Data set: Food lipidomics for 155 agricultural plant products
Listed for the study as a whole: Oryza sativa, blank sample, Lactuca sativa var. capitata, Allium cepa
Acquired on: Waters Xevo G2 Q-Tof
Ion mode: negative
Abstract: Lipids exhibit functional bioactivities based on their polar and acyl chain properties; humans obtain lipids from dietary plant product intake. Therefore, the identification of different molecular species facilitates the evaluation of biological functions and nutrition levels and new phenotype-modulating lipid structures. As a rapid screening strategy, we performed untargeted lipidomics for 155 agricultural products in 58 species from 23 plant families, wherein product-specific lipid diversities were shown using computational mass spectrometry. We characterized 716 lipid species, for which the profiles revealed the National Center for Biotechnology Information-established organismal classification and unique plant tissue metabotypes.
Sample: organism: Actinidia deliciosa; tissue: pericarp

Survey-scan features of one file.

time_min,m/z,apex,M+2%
10.99,106.039,2.0e2,-
10.99,124.049,1.0e2,-
10.99,142.881,3.3e2,-
10.99,159.975,2.6e2,-
11.00,135.019,1.6e2,-
11.00,182.836,1.6e2,-
11.00,319.226,1.4e2,-
11.00,107.023,1.1e2,-
11.01,146.963,5.4e2,-
11.01,195.813,3.3e2,-
11.01,300.202,2.7e2,-
11.01,130.041,1.2e2,-
11.01,144.880,2.7e2,-
11.01,300.209,1.3e2,-
11.02,320.714,4.6e2,-
11.02,119.945,1.5e2,-
11.02,200.861,1.1e2,-
11.02,133.013,2.0e2,-
11.03,671.470,2.9e2,-
11.03,695.461,3.2e2,-
11.03,148.051,2.0e2,-
11.03,257.816,1.9e2,-
11.04,191.021,3.1e2,-
11.04,127.051,1.7e2,-
11.04,101.931,1.4e2,-
11.04,124.051,1.4e2,-
11.05,144.875,2.5e2,-
11.05,162.843,1.6e2,-
11.05,134.032,1.5e2,-
11.05,136.890,1.3e2,-
11.06,101.936,1.7e2,-
11.06,204.928,1.6e2,-
11.06,300.203,1.4e2,-
11.06,109.042,5.5e2,-
11.06,195.817,1.9e2,-
11.06,144.883,2.9e2,-
11.07,197.811,2.3e2,-
11.07,148.049,1.4e2,-
11.08,106.043,1.7e2,-
11.08,219.843,4.8e2,-
11.08,195.811,3.7e2,-
11.09,133.017,1.6e2,-
11.09,494.102,1.3e2,-
11.10,144.885,3.2e2,-
11.10,191.018,4.5e2,-
11.10,187.937,1.4e2,-
11.11,245.944,3.1e2,-
11.11,219.843,4.1e2,-
11.11,697.488,3.0e2,-
11.11,142.885,2.8e2,-
11.12,672.471,2.2e2,-
11.12,159.978,2.6e2,-
11.13,127.052,1.1e2,-
11.13,219.847,3.5e2,-
11.14,907.887,4.5e2,-
11.14,324.714,2.3e2,-
11.15,191.020,2.6e2,-
11.15,160.974,1.1e2,-
11.15,243.905,2.5e2,-
11.15,255.827,1.6e2,-
11.15,197.809,2.6e2,-
11.15,121.043,1.1e2,-
11.16,671.457,2.0e2,-
11.17,199.807,3.1e2,-
11.17,221.840,2.6e2,-
11.17,146.876,1.3e2,-
11.17,136.051,2.5e2,-
11.18,101.936,1.5e2,-
11.18,146.965,3.8e2,-
11.19,144.882,3.5e2,-
11.19,197.804,2.2e2,-
11.19,318.719,1.8e2,-
11.19,133.047,1.7e2,-
11.20,320.715,3.5e2,-
11.20,195.812,3.2e2,-
11.20,695.462,3.0e2,-
11.20,221.846,2.4e2,-
11.20,120.056,2.3e2,-
11.21,315.196,1.5e2,-
11.21,142.883,2.1e2,-
11.21,115.921,1.4e2,-
11.21,119.947,1.2e2,-
11.22,286.756,1.5e2,-
11.22,109.045,3.9e2,-
11.22,123.054,1.5e2,-
11.22,257.818,1.5e2,-
11.23,101.934,2.8e2,-
11.23,159.978,1.9e2,-
11.23,187.937,1.1e2,-
11.24,671.459,3.1e2,-
11.24,243.954,2.0e2,-
11.25,1146.043,4.1e2,-
11.25,693.464,1.7e2,-
11.25,144.883,2.8e2,-
11.25,485.283,4.0e2,-
11.25,134.036,2.7e2,-
11.25,669.436,1.2e2,-
11.26,187.940,2.0e2,-
11.26,134.899,1.8e2,-
11.26,219.845,4.6e2,-
